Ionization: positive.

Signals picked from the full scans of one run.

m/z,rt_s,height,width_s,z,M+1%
946.626,238,1.5e4,4,-,-
723.187,238,1.4e4,3,-,-
891.181,238,1.0e4,2,1,50
946.750,238,7.9e3,6,-,-
721.911,238,5.8e3,2,-,-
832.083,238,5.4e3,2,2,104
775.193,238,4.7e3,3,-,-
658.876,238,1.5e4,3,-,-
723.054,238,1.2e4,6,3,100
758.403,238,9.6e3,3,-,-
842.445,238,8.9e3,3,-,-
759.302,238,8.1e3,2,-,-
757.704,238,7.6e3,3,-,-
759.559,238,7.0e3,3,-,-
739.965,238,6.3e3,6,-,-
832.338,238,5.7e3,4,2,58
892.941,238,5.6e3,3,-,-
739.855,238,5.6e3,6,3,97
659.009,238,5.1e3,3,-,-
832.462,238,5.1e3,3,-,-
832.711,238,4.6e3,11,-,-
949.121,238,3.8e3,4,-,-
739.745,238,3.3e3,3,3,185
804.265,238,2.8e3,4,-,-
951.374,238,2.4e3,3,-,-
659.349,238,2.3e3,3,-,-
797.425,238,1.5e4,3,1,38
721.623,238,1.1e4,3,-,-
759.203,238,8.8e3,2,-,-
722.192,238,8.2e3,2,-,-
740.300,238,3.8e3,3,-,-
892.295,238,3.5e3,2,-,-
900.242,238,3.2e3,2,-,-
841.671,239,1.6e4,2,-,-
843.449,239,7.9e3,3,-,-
761.595,239,6.4e3,6,-,-
690.188,239,5.4e3,2,-,-
891.945,239,4.3e3,4,-,-
689.687,239,3.7e3,2,-,-
843.665,239,5.1e3,3,-,-
846.830,239,3.8e3,4,-,-
798.319,239,6.9e3,3,-,-
727.524,239,2.9e3,2,-,-
898.177,239,2.8e3,3,-,-
888.970,239,2.6e3,3,-,-
893.174,240,6.4e3,3,-,-
845.605,240,4.1e3,3,-,-
808.580,240,4.0e3,14,-,-
678.365,240,2.9e3,3,-,-
891.300,240,4.8e3,3,-,-
724.386,240,3.4e3,5,-,-
678.176,240,5.3e3,4,-,-
724.525,240,3.4e3,6,-,-
796.115,241,6.5e3,4,-,-
760.403,241,5.0e3,4,-,-
690.368,241,4.7e3,4,-,-
907.534,241,3.0e3,2,-,-
948.625,241,2.9e3,2,-,-
992.649,241,1.2e4,4,-,-
723.252,241,1.1e4,6,-,-
992.897,241,6.9e3,4,-,-
836.442,241,5.1e3,5,-,-
843.613,241,4.3e3,3,-,-
809.585,241,2.5e3,2,-,-
282.907,241,2.5e3,4,-,-
934.258,242,1.5e4,4,-,-
836.286,242,1.2e4,3,-,-
722.383,242,1.2e4,3,-,-
882.747,242,7.5e3,5,-,-
992.961,242,5.9e3,3,-,-
800.478,242,3.6e3,3,-,-
838.280,242,3.3e3,4,-,-
935.670,242,3.0e3,3,-,-
747.610,242,2.5e3,3,-,-
260.925,242,2.1e3,2,-,-
844.663,242,4.4e3,5,-,-
755.734,242,3.4e3,2,-,-
626.835,242,2.2e3,3,-,-
272.933,242,6.0e3,11,-,-
891.121,242,4.9e3,4,-,-
843.724,242,3.8e3,2,-,-
795.416,242,3.7e3,3,-,-
810.589,242,3.6e3,4,-,-
795.620,242,3.0e3,3,-,-
662.269,243,4.2e3,3,-,-
893.121,243,3.4e3,3,-,-
661.396,243,2.5e3,2,-,-
946.565,243,7.7e3,4,-,-
786.599,243,5.6e3,29,-,-
761.590,243,5.5e3,5,-,-
236.999,243,2.7e3,4,-,-
762.052,243,2.3e3,3,-,-
890.946,243,1.2e4,6,-,-
798.426,243,3.7e3,3,-,-
783.566,243,3.3e3,6,-,-
843.498,243,3.3e3,4,-,-
692.367,243,3.0e3,2,-,-
638.345,243,1.9e3,3,-,-
579.203,244,4.0e3,11,-,-
810.598,244,4.0e3,6,-,-
90.526,244,2.2e3,2,-,-
846.760,244,2.2e3,2,-,-
841.671,244,5.7e3,3,-,-
690.101,244,3.9e3,3,-,-
761.109,245,3.2e3,2,-,-
781.560,245,8.2e3,4,-,-
891.060,245,5.6e3,4,-,-
843.664,245,3.3e3,4,-,-
512.195,245,2.4e3,5,-,-
658.831,245,6.6e3,4,-,-
904.060,245,2.4e3,3,-,-
948.500,246,2.8e3,3,-,-
858.449,246,2.6e3,4,-,-
758.005,246,2.4e3,4,-,-
725.518,246,1.9e3,3,-,-
836.124,246,9.8e3,2,-,-
882.521,246,9.4e3,4,-,-
882.410,246,8.4e3,1,-,-
272.936,246,5.7e3,2,-,-
759.571,246,3.8e3,7,-,-
802.416,246,2.4e3,3,-,-
934.372,246,6.9e3,2,-,-
903.643,246,3.0e3,3,-,-
890.766,247,1.1e4,3,-,-
788.622,247,4.2e3,8,-,-
836.077,247,1.1e4,3,-,-
662.225,247,2.7e3,3,-,-
797.214,248,9.9e3,6,-,-
836.183,248,8.3e3,3,-,-
296.118,248,3.9e3,2,-,-
662.106,248,3.6e3,2,-,-
783.577,248,3.3e3,3,-,-
774.701,248,5.0e3,3,-,-
299.111,248,6.1e3,3,-,-
761.591,248,4.0e3,6,-,-
718.467,248,3.6e3,3,-,-
988.765,249,5.8e3,3,-,-
803.297,249,2.5e3,4,-,-
988.590,249,5.5e3,2,-,-
988.826,249,3.9e3,4,-,-
933.834,249,3.7e3,3,-,-
810.602,249,3.1e3,5,-,-
756.833,250,2.6e3,3,-,-
758.695,250,2.5e3,2,-,-
738.439,250,1.3e4,3,1,41
882.580,250,7.0e3,5,-,-
808.582,250,3.5e3,6,-,-
375.235,250,2.6e3,2,-,-
522.343,250,2.2e3,1,-,-
512.196,250,2.1e3,8,-,-
558.364,250,1.2e4,2,1,29
540.353,250,3.8e3,2,-,-
716.458,250,3.8e3,2,-,-
992.776,250,3.5e3,3,-,-
798.424,250,2.7e3,4,-,-
703.565,251,2.2e3,2,-,-
783.566,251,2.2e3,4,-,-
992.651,251,4.5e3,3,-,-
756.402,251,4.0e3,2,-,-
724.523,251,2.3e3,3,-,-
891.003,252,4.0e3,3,-,-
759.580,252,2.3e3,4,-,-
213.145,252,3.2e3,2,-,-
757.256,252,7.2e3,6,-,-
272.933,252,6.9e3,1,-,-
841.558,252,4.1e3,2,-,-
757.556,252,3.4e3,3,-,-
177.950,252,1.9e3,3,-,-
487.152,253,3.3e3,2,-,-
946.632,253,2.9e3,2,-,-
493.164,253,2.2e3,2,-,-
688.778,253,2.7e3,2,-,-
261.110,253,5.8e3,3,-,-
357.137,253,3.4e3,4,-,-
907.320,253,1.9e3,3,-,-
165.070,254,7.8e3,2,-,-
266.174,254,7.7e3,2,-,-
226.182,254,4.6e3,2,-,-
166.076,254,3.9e3,2,-,-
203.042,254,5.5e3,3,-,-
757.607,254,3.3e3,2,-,-
373.217,254,1.9e3,2,-,-
239.966,254,7.6e3,14,-,-
831.386,254,5.1e3,3,-,-
997.516,254,4.6e3,3,-,-
934.662,254,2.5e3,3,-,-
247.894,254,1.9e3,3,-,-
929.490,255,7.7e3,5,-,-
831.511,255,5.3e3,3,-,-
282.907,255,3.1e3,3,-,-
103.955,255,2.0e3,8,-,-
307.181,255,6.9e3,3,-,-
946.128,255,6.0e3,2,-,-
907.053,255,4.3e3,3,-,-
786.261,255,9.4e3,4,-,-
786.419,255,8.1e3,4,-,-
934.316,255,4.4e3,6,-,-
722.295,255,3.8e3,2,-,-
932.577,255,3.7e3,3,-,-
946.502,255,3.3e3,2,-,-
